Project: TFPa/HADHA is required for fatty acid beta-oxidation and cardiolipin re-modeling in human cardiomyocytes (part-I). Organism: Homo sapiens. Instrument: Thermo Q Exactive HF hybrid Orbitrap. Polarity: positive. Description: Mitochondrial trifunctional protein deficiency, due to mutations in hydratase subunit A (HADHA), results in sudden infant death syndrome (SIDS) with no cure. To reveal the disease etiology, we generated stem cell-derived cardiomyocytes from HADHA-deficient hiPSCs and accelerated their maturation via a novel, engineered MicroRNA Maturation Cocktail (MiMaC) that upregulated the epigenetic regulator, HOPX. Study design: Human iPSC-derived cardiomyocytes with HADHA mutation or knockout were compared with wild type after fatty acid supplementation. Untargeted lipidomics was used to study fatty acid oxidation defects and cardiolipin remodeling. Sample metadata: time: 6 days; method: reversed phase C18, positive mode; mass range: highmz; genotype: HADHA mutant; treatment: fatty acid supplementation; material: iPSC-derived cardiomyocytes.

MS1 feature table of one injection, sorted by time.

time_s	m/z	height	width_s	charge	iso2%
268	1608.1074	1.5e5	2	1	51
268	1588.1357	1.2e5	2	-	-
268	1685.0729	7.5e4	3	1	-
268	1222.2974	3.8e4	3	2	-
268	1244.3009	3.6e4	3	2	-
268	1579.0804	3.6e4	2	-	-
268	1280.7547	3.6e4	2	2	-
268	1738.9850	3.4e4	3	1	-
268	1644.0549	3.4e4	3	1	85
269	1641.0614	4.6e4	2	-	-
269	1206.3273	4.0e4	2	-	-
269	1273.2810	3.9e4	2	1	-
269	1667.0593	3.8e4	2	1	75
269	1636.0463	3.6e4	3	-	-
269	1736.9849	3.4e4	2	-	-
269	1621.0556	3.4e4	3	1	-
269	1616.0510	3.4e4	4	1	-
269	1586.1220	2.5e5	2	1	-
269	1759.9818	3.4e4	3	-	-
269	1564.1298	4.8e4	2	-	-
269	1536.1048	2.0e5	3	1	-
269	1603.0955	6.5e4	3	1	45
269	1649.0732	5.5e4	2	-	-
269	1743.0103	4.5e4	3	-	-
269	1589.1260	4.3e4	2	-	-
269	1243.7984	4.3e4	2	-	-
269	1660.0474	4.0e4	3	-	-
269	1273.7840	3.9e4	3	1	-
269	1651.0722	3.4e4	3	-	-
269	1823.9468	3.3e4	2	-	-
269	1239.7748	3.3e4	3	-	-
269	1663.0840	8.5e4	3	1	-
269	1623.0674	7.1e4	3	1	86
269	1580.0980	4.1e4	4	1	-
269	1700.0094	3.5e4	3	1	-
269	1797.9550	3.3e4	1	-	-
269	1550.0472	5.0e4	4	-	-
269	1612.1288	4.3e4	2	1	-
269	1681.0268	3.6e4	3	1	-
269	1618.0553	3.5e4	4	-	-
270	1601.0806	1.0e5	2	1	-
270	1551.0613	8.5e4	2	1	-
270	1573.0444	7.7e4	2	1	-
270	1627.1020	6.5e4	3	1	39
270	1650.0882	5.2e4	2	-	-
270	1604.1020	4.0e4	2	1	-
270	1659.0413	3.6e4	4	-	-
270	1655.0368	3.6e4	4	1	86
270	1598.0643	3.3e4	2	-	-
270	1549.0443	5.8e4	4	-	-
271	1527.0613	4.8e4	3	1	88
272	1612.1414	4.2e4	2	1	43
273	1227.7238	6.4e4	3	-	-
273	1283.6767	4.5e4	3	1	-
274	1225.7194	2.6e5	3	1	-
274	1589.1434	7.4e4	5	-	-
274	1691.1193	3.9e4	2	-	-
274	1219.7036	3.8e4	3	1	-
274	1730.0553	3.3e4	2	-	-
274	1231.7866	3.3e4	2	1	-
275	1251.7577	3.1e5	2	1	28
275	1684.0980	1.1e5	2	1	51
275	1706.0791	7.5e4	2	1	-
275	1626.0816	7.5e4	2	-	-
275	1728.0625	5.6e4	2	1	-
275	1659.0530	4.4e4	2	1	-
275	1601.0784	2.3e5	2	1	90
275	1978.2823	5.6e4	1	-	-
275	1673.9886	4.6e4	1	1	94
275	1557.1168	2.3e5	2	1	51
275	1229.7755	8.1e4	2	1	-
275	1616.0375	3.3e5	2	1	53
275	1569.0522	7.9e4	2	2	-
275	1611.0173	6.9e4	1	-	-
275	1607.0320	6.0e4	1	-	-
275	1592.0485	5.5e4	2	-	-
275	1609.0505	4.8e4	2	-	-
275	1968.8287	4.6e4	1	-	-
276	1522.5815	3.1e5	2	1	-
276	1553.0809	3.0e5	2	1	48
276	1527.0598	2.5e5	2	1	58
276	1511.0638	1.1e5	1	-	-
276	1536.0483	1.0e5	1	-	-
276	1546.0623	1.0e5	2	-	-
276	1542.0644	1.0e5	1	-	-
276	1921.3527	8.7e4	1	-	-
276	1528.5721	7.9e4	1	2	-
276	1561.0634	7.3e4	2	-	-
276	1922.8410	6.8e4	1	-	-
276	1662.1005	3.9e4	2	-	-
276	1531.1035	3.5e5	2	1	37
276	1516.0605	2.8e5	2	1	74
276	1873.8668	2.3e5	2	2	-
276	1480.5817	2.2e5	3	1	50
276	1504.5836	1.9e5	2	2	-
276	1511.5885	1.8e5	2	-	-
276	1501.5856	1.7e5	3	1	-
276	1851.3743	1.7e5	2	2	-
276	1489.5930	1.5e5	4	1	-
276	1871.3671	1.4e5	5	-	-
